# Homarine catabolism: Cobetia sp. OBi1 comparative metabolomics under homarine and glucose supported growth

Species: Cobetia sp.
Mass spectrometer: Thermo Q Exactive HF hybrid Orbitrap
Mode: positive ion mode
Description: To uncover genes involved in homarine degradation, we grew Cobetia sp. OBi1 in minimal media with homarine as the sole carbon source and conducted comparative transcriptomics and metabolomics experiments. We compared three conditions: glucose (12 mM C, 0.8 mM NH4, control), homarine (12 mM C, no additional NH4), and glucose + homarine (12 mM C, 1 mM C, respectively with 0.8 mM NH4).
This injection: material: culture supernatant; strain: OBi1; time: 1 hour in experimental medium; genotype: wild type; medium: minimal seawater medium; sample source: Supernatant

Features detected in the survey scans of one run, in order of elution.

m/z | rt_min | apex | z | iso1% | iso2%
179.092 | 1.85 | 1.1e5 | - | - | -
145.134 | 1.85 | 1.1e5 | - | - | -
317.128 | 1.85 | 1.0e5 | - | - | -
182.118 | 1.85 | 9.1e4 | - | - | -
165.103 | 1.85 | 8.8e4 | - | - | -
271.097 | 1.85 | 8.2e4 | - | - | -
243.100 | 1.85 | 8.1e4 | - | - | -
339.182 | 1.85 | 7.5e4 | - | - | -
240.104 | 1.85 | 7.4e4 | - | - | -
222.113 | 1.85 | 6.8e4 | - | - | -
179.107 | 1.85 | 6.8e4 | - | - | -
306.228 | 1.85 | 6.3e4 | - | - | -
318.228 | 1.85 | 5.2e4 | - | - | -
227.456 | 1.85 | 5.0e4 | - | - | -
218.175 | 1.85 | 4.8e4 | - | - | -
244.264 | 1.85 | 3.8e4 | - | - | -
286.213 | 1.85 | 3.8e4 | - | - | -
226.144 | 1.87 | 1.3e5 | - | - | -
214.181 | 1.87 | 1.3e5 | - | - | -
136.076 | 1.87 | 1.3e5 | - | - | -
520.356 | 1.87 | 9.7e4 | - | - | -
116.071 | 1.87 | 8.8e4 | - | - | -
235.075 | 1.87 | 7.1e4 | - | - | -
244.986 | 1.87 | 5.8e4 | - | - | -
291.138 | 1.87 | 4.9e4 | - | - | -
208.097 | 1.87 | 4.9e4 | - | - | -
195.066 | 1.87 | 4.7e4 | - | - | -
240.160 | 1.87 | 4.5e4 | - | - | -
229.192 | 1.87 | 4.1e4 | - | - | -
536.211 | 1.88 | 1.0e5 | - | - | -
276.217 | 1.88 | 8.0e4 | - | - | -
253.165 | 1.88 | 5.9e4 | - | - | -
312.230 | 1.88 | 5.4e4 | - | - | -
228.233 | 1.88 | 5.0e4 | - | - | -
158.097 | 1.88 | 4.8e4 | - | - | -
184.821 | 1.88 | 4.4e4 | - | - | -
240.181 | 1.88 | 4.2e4 | - | - | -
188.165 | 1.88 | 4.2e4 | - | - | -
199.049 | 1.88 | 3.9e4 | - | - | -
150.103 | 1.88 | 3.7e4 | - | - | -
159.113 | 1.90 | 1.0e5 | - | - | -
103.076 | 1.90 | 8.7e4 | - | - | -
201.113 | 1.90 | 7.6e4 | - | - | -
133.085 | 1.90 | 6.2e4 | - | - | -
254.176 | 1.90 | 5.7e4 | - | - | -
126.067 | 1.90 | 5.3e4 | - | - | -
270.113 | 1.90 | 5.1e4 | - | - | -
188.107 | 1.90 | 5.0e4 | - | - | -
286.157 | 1.90 | 4.3e4 | - | - | -
285.201 | 1.90 | 4.2e4 | - | - | -
247.174 | 1.90 | 3.5e4 | - | - | -
93.041 | 1.91 | 1.1e5 | - | - | -
122.060 | 1.91 | 5.0e4 | - | - | -
260.129 | 1.91 | 4.5e4 | - | - | -
208.170 | 1.91 | 4.2e4 | - | - | -
174.149 | 1.93 | 9.3e4 | - | - | -
154.123 | 1.93 | 9.2e4 | - | - | -
290.269 | 1.93 | 9.2e4 | - | - | -
328.233 | 1.93 | 9.1e4 | - | - | -
397.167 | 1.93 | 8.6e4 | - | - | -
140.144 | 1.93 | 8.1e4 | - | - | -
192.102 | 1.93 | 7.5e4 | - | - | -
210.113 | 1.93 | 6.1e4 | - | - | -
302.186 | 1.93 | 5.6e4 | - | - | -
95.019 | 1.93 | 4.8e4 | - | - | -
159.102 | 1.93 | 4.5e4 | - | - | -
340.268 | 1.93 | 3.8e4 | - | - | -
210.197 | 1.93 | 3.5e4 | - | - | -
171.102 | 1.95 | 1.2e5 | - | - | -
125.037 | 1.95 | 9.5e4 | - | - | -
347.243 | 1.95 | 8.2e4 | - | - | -
206.118 | 1.95 | 4.9e4 | - | - | -
299.162 | 1.95 | 4.4e4 | - | - | -
256.264 | 1.95 | 4.3e4 | - | - | -
190.087 | 1.95 | 4.3e4 | - | - | -
284.150 | 1.95 | 3.7e4 | - | - | -
154.087 | 1.96 | 1.4e5 | - | - | -
125.060 | 1.96 | 1.3e5 | - | - | -
196.155 | 1.96 | 1.3e5 | - | - | -
229.155 | 1.96 | 1.1e5 | - | - | -
446.260 | 1.96 | 9.2e4 | - | - | -
127.076 | 1.96 | 4.0e4 | - | - | -
209.139 | 1.98 | 1.2e5 | - | - | -
298.157 | 1.98 | 8.9e4 | - | - | -
220.134 | 1.98 | 6.5e4 | - | - | -
477.075 | 1.98 | 5.1e4 | - | - | -
224.071 | 1.98 | 4.7e4 | - | - | -
213.037 | 1.98 | 4.6e4 | - | - | -
224.100 | 1.98 | 3.5e4 | - | - | -
147.081 | 1.98 | 3.2e4 | - | - | -
306.192 | 1.98 | 2.9e4 | - | - | -
125.097 | 1.99 | 1.5e5 | - | - | -
139.112 | 1.99 | 7.1e4 | - | - | -
121.029 | 1.99 | 6.1e4 | - | - | -
121.086 | 1.99 | 5.2e4 | - | - | -
222.092 | 1.99 | 5.2e4 | - | - | -
130.066 | 1.99 | 3.7e4 | - | - | -
247.166 | 1.99 | 3.0e4 | - | - | -
170.154 | 2.01 | 1.0e5 | - | - | -
151.092 | 2.01 | 9.4e4 | - | - | -
192.160 | 2.01 | 4.2e4 | - | - | -
150.086 | 2.01 | 3.9e4 | - | - | -
138.103 | 2.01 | 3.0e4 | - | - | -
402.234 | 2.02 | 1.2e5 | - | - | -
200.071 | 2.02 | 1.1e5 | - | - | -
85.066 | 2.02 | 9.8e4 | - | - | -
160.134 | 2.02 | 8.4e4 | - | - | -
152.144 | 2.02 | 5.6e4 | - | - | -
226.086 | 2.02 | 4.8e4 | - | - | -
199.145 | 2.02 | 4.4e4 | - | - | -
171.121 | 2.02 | 4.0e4 | - | - | -
233.113 | 2.02 | 3.6e4 | - | - | -
177.103 | 2.02 | 3.2e4 | - | - | -
118.123 | 2.02 | 2.8e4 | - | - | -
220.155 | 2.04 | 1.1e5 | - | - | -
109.065 | 2.04 | 9.8e4 | - | - | -
194.998 | 2.04 | 3.6e4 | - | - | -
111.045 | 2.05 | 1.3e5 | - | - | -
95.050 | 2.05 | 1.0e5 | - | - | -
234.170 | 2.05 | 6.8e4 | - | - | -
153.103 | 2.05 | 5.3e4 | - | - | -
157.086 | 2.05 | 3.9e4 | - | - | -
214.050 | 2.07 | 1.3e5 | - | - | -
141.103 | 2.07 | 6.6e4 | - | - | -
303.228 | 2.07 | 6.0e4 | - | - | -
216.114 | 2.07 | 5.3e4 | - | - | -
180.066 | 2.07 | 4.7e4 | - | - | -
173.129 | 2.07 | 3.7e4 | - | - | -
126.078 | 2.07 | 2.9e4 | - | - | -
140.107 | 2.08 | 1.4e5 | - | - | -
186.149 | 2.08 | 1.3e5 | - | - | -
271.097 | 2.08 | 5.9e4 | - | - | -
187.144 | 2.08 | 5.5e4 | - | - | -
274.213 | 2.08 | 5.2e4 | - | - | -
264.181 | 2.08 | 3.9e4 | - | - | -
131.086 | 2.08 | 3.7e4 | - | - | -
192.077 | 2.08 | 3.5e4 | - | - | -
101.108 | 2.08 | 3.2e4 | - | - | -
343.155 | 2.08 | 2.8e4 | - | - | -
144.066 | 2.10 | 5.4e4 | - | - | -
143.155 | 2.10 | 5.4e4 | - | - | -
316.155 | 2.10 | 4.4e4 | - | - | -
186.197 | 2.10 | 3.3e4 | - | - | -
297.254 | 2.11 | 1.0e5 | - | - | -
169.086 | 2.11 | 1.0e5 | - | - | -
343.296 | 2.11 | 1.0e5 | - | - | -
105.045 | 2.11 | 9.7e4 | - | - | -
137.108 | 2.11 | 6.1e4 | - | - | -
127.039 | 2.11 | 5.5e4 | - | - | -
185.129 | 2.11 | 4.9e4 | - | - | -
152.082 | 2.11 | 4.0e4 | - | - | -
226.054 | 2.11 | 3.9e4 | - | - | -
246.243 | 2.11 | 3.7e4 | - | - | -
177.113 | 2.13 | 1.4e5 | - | - | -
159.150 | 2.13 | 1.4e5 | - | - | -
182.139 | 2.13 | 1.2e5 | - | - | -
204.124 | 2.13 | 1.0e5 | - | - | -
90.092 | 2.13 | 9.9e4 | - | - | -
113.776 | 2.13 | 8.7e4 | - | - | -
86.097 | 2.13 | 8.2e4 | - | - | -
114.409 | 2.13 | 7.9e4 | - | - | -
471.072 | 2.13 | 7.9e4 | - | - | -
227.450 | 2.13 | 6.6e4 | - | - | -
224.150 | 2.13 | 5.8e4 | - | - | -
340.260 | 2.13 | 5.6e4 | - | - | -
134.072 | 2.13 | 5.0e4 | - | - | -
151.087 | 2.13 | 4.8e4 | - | - | -
84.058 | 2.13 | 4.4e4 | - | - | -
300.145 | 2.13 | 4.3e4 | - | - | -
65.027 | 2.13 | 3.5e4 | - | - | -
352.191 | 2.14 | 6.7e4 | - | - | -
286.213 | 2.14 | 5.2e4 | - | - | -
129.066 | 2.14 | 4.9e4 | - | - | -
113.079 | 2.14 | 3.9e4 | - | - | -
326.175 | 2.14 | 3.2e4 | - | - | -
252.181 | 2.16 | 8.2e4 | - | - | -
160.076 | 2.16 | 7.8e4 | - | - | -
122.024 | 2.16 | 6.8e4 | - | - | -
463.231 | 2.16 | 5.2e4 | - | - | -
163.087 | 2.16 | 2.7e4 | - | - | -
134.060 | 2.17 | 6.9e4 | - | - | -
143.118 | 2.17 | 6.6e4 | - | - | -
181.026 | 2.19 | 7.3e4 | - | - | -
146.118 | 2.19 | 6.8e4 | - | - | -
708.512 | 2.19 | 5.7e4 | - | - | -
122.061 | 2.19 | 4.8e4 | - | - | -
207.124 | 2.19 | 4.6e4 | - | - | -
283.071 | 2.19 | 4.4e4 | - | - | -
188.071 | 2.21 | 1.2e5 | - | - | -
196.109 | 2.21 | 7.6e4 | - | - | -
183.150 | 2.21 | 6.3e4 | - | - | -
200.107 | 2.21 | 5.8e4 | - | - | -
151.076 | 2.21 | 5.7e4 | - | - | -
166.050 | 2.21 | 3.5e4 | - | - | -
252.145 | 2.22 | 1.5e5 | - | - | -
173.081 | 2.22 | 1.4e5 | - | - | -
328.165 | 2.22 | 1.3e5 | 1 | 34 | -
137.071 | 2.22 | 1.3e5 | - | - | -
285.229 | 2.22 | 1.2e5 | - | - | -
235.118 | 2.22 | 1.1e5 | - | - | -
173.118 | 2.22 | 9.7e4 | - | - | -
267.146 | 2.22 | 8.7e4 | - | - | -
187.097 | 2.22 | 8.5e4 | - | - | -
456.148 | 2.22 | 7.1e4 | - | - | -
199.097 | 2.22 | 6.0e4 | - | - | -
208.118 | 2.22 | 5.8e4 | - | - | -
401.125 | 2.22 | 4.8e4 | - | - | -
139.112 | 2.22 | 4.1e4 | - | - | -
198.113 | 2.24 | 1.5e5 | - | - | -
214.144 | 2.24 | 1.5e5 | - | - | -
184.097 | 2.24 | 1.5e5 | - | - | -
245.150 | 2.24 | 1.3e5 | - | - | -
210.113 | 2.24 | 1.3e5 | - | - | -
242.176 | 2.24 | 1.3e5 | - | - | -
134.091 | 2.24 | 1.3e5 | - | - | -
358.237 | 2.24 | 1.2e5 | - | - | -
155.071 | 2.24 | 1.2e5 | - | - | -
178.087 | 2.24 | 1.2e5 | - | - | -
260.186 | 2.24 | 1.1e5 | - | - | -
103.087 | 2.24 | 1.1e5 | - | - | -
99.045 | 2.24 | 1.1e5 | - | - | -
372.238 | 2.24 | 1.1e5 | - | - | -
276.181 | 2.24 | 1.1e5 | - | - | -
106.066 | 2.24 | 1.0e5 | - | - | -
136.100 | 2.24 | 1.0e5 | - | - | -
244.155 | 2.24 | 9.8e4 | - | - | -
139.087 | 2.24 | 9.2e4 | - | - | -
217.155 | 2.24 | 8.4e4 | - | - | -
346.175 | 2.24 | 8.4e4 | - | - | -
229.119 | 2.24 | 8.3e4 | - | - | -
166.123 | 2.24 | 7.8e4 | - | - | -
290.139 | 2.24 | 7.8e4 | - | - | -
304.176 | 2.24 | 7.8e4 | - | - | -
170.082 | 2.24 | 7.6e4 | - | - | -
164.071 | 2.24 | 7.5e4 | - | - | -
224.129 | 2.24 | 7.4e4 | - | - | -
234.170 | 2.24 | 7.3e4 | - | - | -
194.081 | 2.24 | 7.2e4 | - | - | -
162.113 | 2.24 | 7.2e4 | - | - | -
139.076 | 2.24 | 7.1e4 | - | - | -
242.139 | 2.24 | 7.0e4 | - | - | -
220.097 | 2.24 | 6.6e4 | - | - | -
127.076 | 2.24 | 6.0e4 | - | - | -
272.234 | 2.24 | 5.9e4 | - | - | -
260.150 | 2.24 | 5.9e4 | - | - | -
148.087 | 2.24 | 5.8e4 | - | - | -
93.071 | 2.24 | 5.6e4 | - | - | -
81.071 | 2.24 | 5.6e4 | - | - | -
140.082 | 2.24 | 5.5e4 | - | - | -
344.244 | 2.24 | 5.5e4 | - | - | -
181.097 | 2.24 | 5.3e4 | - | - | -
264.181 | 2.24 | 5.3e4 | - | - | -
224.092 | 2.24 | 5.3e4 | - | - | -
200.092 | 2.24 | 5.1e4 | - | - | -
256.155 | 2.24 | 4.7e4 | - | - | -
252.124 | 2.24 | 4.7e4 | - | - | -
161.071 | 2.24 | 4.4e4 | - | - | -
358.130 | 2.24 | 4.4e4 | - | - | -
189.114 | 2.24 | 4.3e4 | - | - | -
240.124 | 2.24 | 4.1e4 | - | - | -
84.082 | 2.24 | 4.0e4 | - | - | -
165.091 | 2.24 | 3.9e4 | - | - | -
149.071 | 2.24 | 3.8e4 | - | - | -
238.108 | 2.24 | 3.2e4 | - | - | -
190.050 | 2.25 | 1.4e5 | - | - | -
230.248 | 2.25 | 1.2e5 | - | - | -
127.087 | 2.25 | 1.2e5 | - | - | -
195.134 | 2.25 | 1.2e5 | - | - | -
192.123 | 2.25 | 1.1e5 | - | - | -
182.082 | 2.25 | 1.1e5 | - | - | -
241.155 | 2.25 | 1.1e5 | - | - | -
206.139 | 2.25 | 1.1e5 | - | - | -
228.124 | 2.25 | 1.0e5 | - | - | -
109.102 | 2.25 | 1.0e5 | - | - | -
82.066 | 2.25 | 9.6e4 | - | - | -
247.167 | 2.25 | 8.8e4 | - | - | -
160.097 | 2.25 | 8.6e4 | - | - | -
262.165 | 2.25 | 8.0e4 | - | - | -
215.140 | 2.25 | 7.9e4 | - | - | -
183.113 | 2.25 | 7.8e4 | - | - | -
209.129 | 2.25 | 7.4e4 | - | - | -
180.066 | 2.25 | 7.3e4 | - | - | -
167.082 | 2.25 | 7.3e4 | - | - | -
120.056 | 2.25 | 6.4e4 | - | - | -
158.082 | 2.25 | 5.9e4 | - | - | -
140.071 | 2.25 | 5.9e4 | - | - | -
213.113 | 2.25 | 5.5e4 | - | - | -
83.050 | 2.25 | 5.5e4 | - | - | -
316.213 | 2.25 | 5.2e4 | - | - | -
243.134 | 2.25 | 5.1e4 | - | - | -
234.134 | 2.25 | 4.8e4 | - | - | -
231.134 | 2.25 | 4.8e4 | - | - | -
225.124 | 2.25 | 4.7e4 | - | - | -
218.176 | 2.25 | 4.6e4 | - | - | -
226.108 | 2.25 | 4.6e4 | - | - | -
189.124 | 2.25 | 4.5e4 | - | - | -
231.171 | 2.25 | 4.3e4 | - | - | -
211.108 | 2.25 | 4.0e4 | - | - | -
128.071 | 2.27 | 9.0e4 | - | - | -
255.102 | 2.27 | 8.8e4 | - | - | -
163.098 | 2.27 | 7.1e4 | - | - | -
330.264 | 2.27 | 4.4e4 | - | - | -
153.066 | 2.27 | 3.2e4 | - | - | -
302.115 | 2.28 | 7.8e4 | - | - | -
149.082 | 2.28 | 4.1e4 | - | - | -
126.067 | 2.30 | 8.2e4 | - | - | -
139.018 | 2.30 | 5.0e4 | - | - | -
428.207 | 2.30 | 4.9e4 | - | - | -
399.110 | 2.30 | 4.7e4 | - | - | -
298.163 | 2.30 | 4.2e4 | - | - | -
153.077 | 2.30 | 3.1e4 | - | - | -
195.088 | 2.30 | 2.8e4 | - | - | -
315.301 | 2.31 | 7.1e4 | - | - | -
203.139 | 2.31 | 5.8e4 | - | - | -
515.162 | 2.31 | 5.7e4 | - | - | -
88.051 | 2.31 | 3.5e4 | - | - | -
339.088 | 2.31 | 3.1e4 | - | - | -
202.217 | 2.31 | 2.8e4 | - | - | -
127.062 | 2.31 | 2.7e4 | - | - | -
94.046 | 2.31 | 2.3e4 | - | - | -
208.155 | 2.33 | 1.1e5 | - | - | -
143.040 | 2.33 | 3.6e4 | - | - | -
521.170 | 2.33 | 3.4e4 | - | - | -
409.212 | 2.33 | 2.7e4 | - | - | -
73.066 | 2.33 | 2.5e4 | - | - | -
361.184 | 2.33 | 2.4e4 | - | - | -
108.045 | 2.33 | 2.2e4 | - | - | -
240.104 | 2.34 | 7.3e4 | - | - | -
329.280 | 2.34 | 5.7e4 | - | - | -
250.051 | 2.34 | 5.6e4 | - | - | -
472.177 | 2.34 | 4.9e4 | - | - | -
123.041 | 2.34 | 4.6e4 | - | - | -
172.153 | 2.34 | 3.9e4 | - | - | -
126.103 | 2.34 | 3.8e4 | - | - | -
429.016 | 2.34 | 2.8e4 | - | - | -
236.074 | 2.34 | 2.6e4 | - | - | -
169.098 | 2.34 | 2.6e4 | - | - | -
139.050 | 2.36 | 9.5e4 | - | - | -
279.060 | 2.36 | 4.7e4 | - | - | -
135.077 | 2.36 | 4.1e4 | - | - | -
413.988 | 2.38 | 5.5e4 | - | - | -
144.081 | 2.38 | 2.5e4 | - | - | -
158.097 | 2.38 | 2.2e4 | - | - | -
121.040 | 2.39 | 9.8e4 | - | - | -
162.009 | 2.39 | 4.7e4 | - | - | -
226.129 | 2.39 | 2.7e4 | - | - | -
538.119 | 2.39 | 2.6e4 | - | - | -
251.985 | 2.39 | 1.9e4 | - | - | -
244.155 | 2.39 | 1.8e4 | - | - | -
357.968 | 2.41 | 4.3e4 | - | - | -
343.174 | 2.41 | 4.0e4 | - | - | -
114.056 | 2.41 | 2.3e4 | - | - | -
206.139 | 2.41 | 1.9e4 | - | - | -
60.058 | 2.42 | 8.3e4 | - | - | -
209.102 | 2.42 | 6.2e4 | - | - | -
207.124 | 2.42 | 2.9e4 | - | - | -
231.252 | 2.42 | 2.5e4 | - | - | -
103.956 | 2.42 | 2.1e4 | - | - | -
663.455 | 2.42 | 1.8e4 | - | - | -
235.913 | 2.44 | 1.0e5 | - | - | -
398.995 | 2.44 | 8.5e4 | - | - | -
149.014 | 2.44 | 5.7e4 | - | - | -
66.035 | 2.44 | 4.4e4 | - | - | -
72.045 | 2.44 | 4.2e4 | - | - | -
244.119 | 2.44 | 2.7e4 | - | - | -
159.031 | 2.44 | 2.5e4 | - | - | -
116.127 | 2.44 | 2.1e4 | - | - | -
297.042 | 2.44 | 2.0e4 | - | - | -
355.935 | 2.45 | 1.4e5 | - | - | -
225.208 | 2.45 | 1.4e5 | 1 | 16 | -
233.915 | 2.45 | 1.2e5 | - | - | -
368.099 | 2.45 | 9.0e4 | - | - | -
400.993 | 2.45 | 4.7e4 | - | - | -
370.963 | 2.45 | 3.8e4 | - | - | -
259.166 | 2.45 | 3.7e4 | - | - | -
407.050 | 2.45 | 3.1e4 | - | - | -
147.081 | 2.45 | 3.1e4 | - | - | -
170.027 | 2.45 | 2.9e4 | - | - | -
164.007 | 2.45 | 2.5e4 | - | - | -
384.403 | 2.45 | 2.2e4 | - | - | -
230.175 | 2.45 | 2.0e4 | - | - | -
214.050 | 2.47 | 4.1e4 | - | - | -
384.979 | 2.47 | 3.2e4 | - | - | -
294.207 | 2.47 | 2.8e4 | - | - | -
150.113 | 2.47 | 2.5e4 | - | - | -
111.081 | 2.47 | 2.5e4 | - | - | -
150.092 | 2.47 | 2.4e4 | - | - | -
360.180 | 2.48 | 1.1e5 | - | - | -
397.974 | 2.48 | 5.3e4 | - | - | -
151.012 | 2.48 | 3.3e4 | - | - | -
349.166 | 2.48 | 2.4e4 | - | - | -
149.060 | 2.48 | 2.0e4 | - | - | -
411.990 | 2.50 | 1.3e5 | - | - | -
278.066 | 2.50 | 4.6e4 | - | - | -
133.134 | 2.50 | 3.5e4 | - | - | -
329.149 | 2.50 | 3.5e4 | - | - | -
251.223 | 2.50 | 1.8e4 | - | - | -
240.104 | 2.51 | 6.7e4 | - | - | -
282.031 | 2.51 | 2.8e4 | - | - | -
194.154 | 2.51 | 2.4e4 | - | - | -
